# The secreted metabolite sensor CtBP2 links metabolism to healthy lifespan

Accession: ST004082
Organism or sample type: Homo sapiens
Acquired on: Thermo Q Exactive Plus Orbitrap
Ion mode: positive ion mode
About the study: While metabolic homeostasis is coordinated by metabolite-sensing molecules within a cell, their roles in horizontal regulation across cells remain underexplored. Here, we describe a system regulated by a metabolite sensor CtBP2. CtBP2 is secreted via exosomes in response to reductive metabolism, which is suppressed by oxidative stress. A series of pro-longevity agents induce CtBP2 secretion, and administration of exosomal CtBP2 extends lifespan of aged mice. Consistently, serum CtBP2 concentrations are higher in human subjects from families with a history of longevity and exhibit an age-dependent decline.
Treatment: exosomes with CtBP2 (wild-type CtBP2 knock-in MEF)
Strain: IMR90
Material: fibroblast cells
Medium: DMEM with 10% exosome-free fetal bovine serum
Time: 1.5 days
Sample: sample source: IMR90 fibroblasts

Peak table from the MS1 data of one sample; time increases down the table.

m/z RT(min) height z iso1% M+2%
69.112 1.60 1.7e4 - - -
113.060 1.62 1.2e4 - - -
146.974 1.66 1.2e5 - - -
160.990 1.66 9.0e4 - - -
192.980 1.66 3.8e4 - - -
132.958 1.66 1.5e4 - - -
175.977 1.66 1.2e4 - - -
169.086 1.67 1.1e4 - - -
118.086 1.68 1.2e5 - - -
141.091 1.68 1.6e4 - - -
69.113 1.71 5.9e4 - - -
69.112 1.71 1.8e4 - - -
403.232 1.71 1.2e4 - - -
113.060 1.73 1.2e4 - - -
118.086 1.77 1.2e5 - - -
132.958 1.79 1.4e4 - - -
181.987 1.79 3.1e4 - - -
178.964 1.79 1.4e4 - - -
205.987 1.79 1.4e4 - - -
166.986 1.80 1.2e4 - - -
88.112 1.81 3.6e4 - - -
169.086 1.81 1.2e4 - - -
69.113 1.82 5.5e4 - - -
111.011 1.82 1.6e4 - - -
132.958 1.82 1.5e4 - - -
103.075 1.83 1.3e4 - - -
118.086 1.84 1.2e5 - - -
69.113 1.84 6.1e4 - - -
69.113 1.87 6.1e4 - - -
141.091 1.89 1.6e4 - - -
113.060 1.91 1.5e4 - - -
118.086 1.92 1.2e5 - - -
69.113 1.96 6.0e4 - - -
88.112 1.96 3.4e4 - - -
391.283 1.97 3.5e4 - - -
61.028 1.98 5.6e4 1 3 -
87.080 1.98 4.2e4 - - -
141.091 1.98 1.7e4 - - -
73.065 2.00 5.1e4 - - -
113.060 2.00 1.4e4 - - -
